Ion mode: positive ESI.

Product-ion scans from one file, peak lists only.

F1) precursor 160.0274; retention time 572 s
BEGIN PEAKS
56.9428 (I=12)
61.0112 (I=14)
65.0610 (I=9)
69.0340 (I=9)
70.0656 (I=22)
71.0608 (I=14)
72.9375 (I=23)
79.0215 (I=10)
80.0248 (I=9)
81.0172 (I=11)
82.0206 (I=10)
86.0038 (I=13)
90.9478 (I=17)
97.0284 (I=10)
106.9998 (I=12)
113.9634 (I=92)
116.0049 (I=100)
117.0025 (I=10)
125.0101 (I=17)
131.9739 (I=80)
137.0113 (I=25)
155.0218 (I=25)
END PEAKS

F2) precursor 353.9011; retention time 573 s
BEGIN PEAKS
250.0053 (I=82)
316.9142 (I=51)
325.9063 (I=100)
353.9011 (I=79)
END PEAKS

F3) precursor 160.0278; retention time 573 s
BEGIN PEAKS
72.9377 (I=4)
79.0218 (I=4)
81.0175 (I=4)
86.0039 (I=7)
95.0092 (I=5)
107.0000 (I=14)
113.9637 (I=21)
116.0052 (I=100)
117.0027 (I=11)
125.0105 (I=20)
131.9742 (I=18)
137.0120 (I=6)
137.0282 (I=5)
155.0224 (I=7)
END PEAKS

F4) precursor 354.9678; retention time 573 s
BEGIN PEAKS
354.9677 (I=100)
END PEAKS

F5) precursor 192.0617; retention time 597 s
BEGIN PEAKS
165.0067 (I=12)
167.0127 (I=5)
169.0458 (I=4)
188.0226 (I=100)
189.0237 (I=16)
190.0196 (I=21)
192.0617 (I=9)
END PEAKS

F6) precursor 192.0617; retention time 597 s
BEGIN PEAKS
100.0245 (I=11)
105.0033 (I=6)
110.0086 (I=5)
118.0348 (I=6)
128.0192 (I=100)
146.0298 (I=43)
151.0354 (I=7)
END PEAKS

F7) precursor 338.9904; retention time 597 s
BEGIN PEAKS
338.9903 (I=100)
END PEAKS

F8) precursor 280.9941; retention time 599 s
BEGIN PEAKS
160.0278 (I=7)
162.9735 (I=20)
165.0067 (I=11)
167.0128 (I=40)
180.9841 (I=14)
182.9854 (I=10)
188.0226 (I=100)
189.0237 (I=15)
190.0197 (I=18)
192.0616 (I=8)
204.0002 (I=64)
206.0331 (I=11)
219.9726 (I=11)
225.0099 (I=88)
226.0111 (I=15)
227.0065 (I=19)
240.9874 (I=51)
242.0000 (I=11)
257.9768 (I=13)
265.0154 (I=20)
278.9869 (I=7)
280.9938 (I=12)
END PEAKS

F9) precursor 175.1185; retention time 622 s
BEGIN PEAKS
175.1186 (I=100)
END PEAKS

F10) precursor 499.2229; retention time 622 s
BEGIN PEAKS
175.1186 (I=100)
176.1218 (I=7)
337.1707 (I=27)
499.2230 (I=17)
END PEAKS

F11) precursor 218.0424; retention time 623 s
BEGIN PEAKS
217.0476 (I=1)
218.0425 (I=100)
END PEAKS

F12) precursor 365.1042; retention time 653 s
BEGIN PEAKS
185.0415 (I=20)
203.0520 (I=50)
365.1044 (I=100)
END PEAKS

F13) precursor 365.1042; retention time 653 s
BEGIN PEAKS
185.0417 (I=19)
203.0520 (I=43)
365.1042 (I=100)
END PEAKS

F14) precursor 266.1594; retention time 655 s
BEGIN PEAKS
224.1127 (I=100)
225.1154 (I=6)
266.1594 (I=55)
END PEAKS

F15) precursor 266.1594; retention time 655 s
BEGIN PEAKS
86.0604 (I=11)
87.0444 (I=16)
97.0285 (I=7)
98.0602 (I=21)
104.0707 (I=5)
104.1070 (I=6)
116.0705 (I=13)
128.0704 (I=5)
182.0811 (I=12)
194.0811 (I=5)
212.0918 (I=4)
230.1022 (I=22)
248.1127 (I=100)
266.1594 (I=18)
END PEAKS

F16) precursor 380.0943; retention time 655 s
BEGIN PEAKS
379.0873 (I=4)
380.0934 (I=100)
END PEAKS

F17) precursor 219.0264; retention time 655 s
BEGIN PEAKS
200.0438 (I=3)
203.0523 (I=50)
219.0264 (I=100)
END PEAKS

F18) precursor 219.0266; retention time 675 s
BEGIN PEAKS
79.0217 (I=100)
179.0229 (I=27)
191.0221 (I=21)
219.0269 (I=72)
END PEAKS

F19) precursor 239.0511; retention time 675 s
BEGIN PEAKS
219.0266 (I=100)
220.0300 (I=7)
239.0511 (I=11)
END PEAKS

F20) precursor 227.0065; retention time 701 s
BEGIN PEAKS
194.9909 (I=22)
222.0568 (I=15)
225.0099 (I=100)
227.0065 (I=17)
END PEAKS
